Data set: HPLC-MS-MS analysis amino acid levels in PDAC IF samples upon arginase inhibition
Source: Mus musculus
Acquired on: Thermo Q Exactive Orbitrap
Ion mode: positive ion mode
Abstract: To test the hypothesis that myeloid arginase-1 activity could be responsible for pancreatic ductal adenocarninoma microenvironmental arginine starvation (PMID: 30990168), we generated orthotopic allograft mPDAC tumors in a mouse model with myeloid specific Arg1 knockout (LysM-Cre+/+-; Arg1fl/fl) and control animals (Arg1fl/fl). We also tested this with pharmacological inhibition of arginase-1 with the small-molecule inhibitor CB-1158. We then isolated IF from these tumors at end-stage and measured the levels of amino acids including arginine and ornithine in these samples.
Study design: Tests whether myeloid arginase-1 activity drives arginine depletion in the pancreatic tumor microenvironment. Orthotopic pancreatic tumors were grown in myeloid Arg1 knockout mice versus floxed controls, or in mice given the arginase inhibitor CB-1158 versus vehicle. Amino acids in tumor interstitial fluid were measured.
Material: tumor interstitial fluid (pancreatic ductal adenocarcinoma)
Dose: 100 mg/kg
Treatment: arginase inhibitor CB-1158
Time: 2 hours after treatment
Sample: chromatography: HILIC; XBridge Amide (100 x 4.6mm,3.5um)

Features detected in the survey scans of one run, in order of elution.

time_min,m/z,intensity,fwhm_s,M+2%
8.41,282.119,6.1e5,10,-
8.41,131.118,4.0e5,63,-
8.41,161.092,3.0e5,13,-
8.41,104.119,2.1e5,6,-
8.41,143.081,2.0e5,10,-
8.41,184.090,1.7e5,13,-
8.41,292.102,1.1e5,10,-
8.41,217.118,1.1e5,12,-
8.41,203.139,1.1e5,12,-
8.41,317.055,9.9e4,23,-
8.41,274.092,9.8e4,10,-
8.41,106.086,9.2e4,29,-
8.41,190.118,8.4e4,7,-
8.41,211.273,8.3e4,17,-
8.41,469.096,7.4e4,7,-
8.41,104.087,5.7e4,7,-
8.41,241.008,5.1e4,12,-
8.41,406.181,5.1e4,7,-
8.41,270.982,5.0e4,12,-
8.41,375.097,4.5e4,12,-
8.41,178.040,4.5e4,10,-
8.41,166.950,4.0e4,16,-
8.41,201.123,3.6e4,13,-
8.43,310.113,7.5e5,10,-
8.43,213.063,5.8e5,10,-
8.43,104.992,5.7e5,20,-
8.43,134.117,3.2e5,25,-
8.43,267.134,3.2e5,10,-
8.43,197.089,3.1e5,12,-
8.43,129.139,2.4e5,20,-
8.43,164.128,2.2e5,29,-
8.43,332.094,1.7e5,9,-
8.43,245.186,1.7e5,10,-
8.43,104.094,1.6e5,13,-
8.43,348.068,1.5e5,12,-
8.43,194.945,1.1e5,7,-
8.43,204.226,7.9e4,14,-
8.43,148.043,6.8e4,10,-
8.43,185.021,6.6e4,19,-
8.43,174.033,6.3e4,9,-
8.43,219.134,6.3e4,14,-
8.43,346.331,4.6e4,14,-
8.43,215.061,3.5e4,6,-
8.43,127.123,3.4e4,7,-
8.46,178.971,2.1e5,7,-
8.46,162.997,1.3e5,7,-
8.46,370.050,6.1e4,7,-
8.46,432.237,4.2e4,17,-
8.48,136.940,5.6e5,16,-
8.48,257.003,2.3e5,9,-
8.48,120.102,2.1e5,19,-
8.48,162.090,1.7e5,9,-
8.48,235.993,1.5e5,6,-
8.48,272.977,1.3e5,7,-
8.48,244.094,1.3e5,7,-
8.48,187.108,1.1e5,32,-
8.48,431.140,1.1e5,15,-
8.48,259.058,9.9e4,19,-
8.48,75.057,8.6e4,19,-
8.48,202.969,7.3e4,13,-
8.48,135.003,7.2e4,19,-
8.48,233.077,6.7e4,6,-
8.51,120.966,5.7e5,14,-
8.51,162.185,5.0e5,10,-
8.51,162.127,2.6e5,9,-
8.51,92.016,1.9e5,11,-
8.51,162.169,1.6e5,13,-
8.51,221.161,1.2e5,10,-
8.51,162.058,1.2e5,11,-
8.51,163.075,1.2e5,14,-
8.51,102.091,1.2e5,7,-
8.51,78.956,1.0e5,16,-
8.51,153.991,9.4e4,9,-
8.51,147.076,9.0e4,10,-
8.51,94.930,7.5e4,10,-
8.51,169.965,7.1e4,7,-
8.53,134.018,3.8e5,9,-
8.53,165.966,1.7e5,7,-
8.55,367.149,5.7e5,11,-
8.55,192.014,5.2e5,7,-
8.55,149.993,4.0e5,10,-
8.55,176.041,3.5e5,9,-
8.55,191.125,2.8e5,13,-
8.55,255.064,2.6e5,10,-
8.55,161.157,1.6e5,10,-
8.55,207.988,1.5e5,6,-
8.55,215.223,9.2e4,23,-
8.55,171.029,9.1e4,7,-
8.55,151.096,8.9e4,29,-
8.55,114.055,8.1e4,58,-
8.58,285.127,5.7e5,9,-
8.58,432.170,1.3e5,6,-
8.58,230.044,1.2e5,10,-
8.58,290.134,1.0e5,7,-
8.58,67.042,9.4e4,37,-
8.60,162.103,7.8e5,13,-
8.60,161.154,7.7e5,7,-
8.60,163.078,7.7e5,9,-
8.60,293.181,5.9e5,8,-
8.60,162.089,4.3e5,7,-
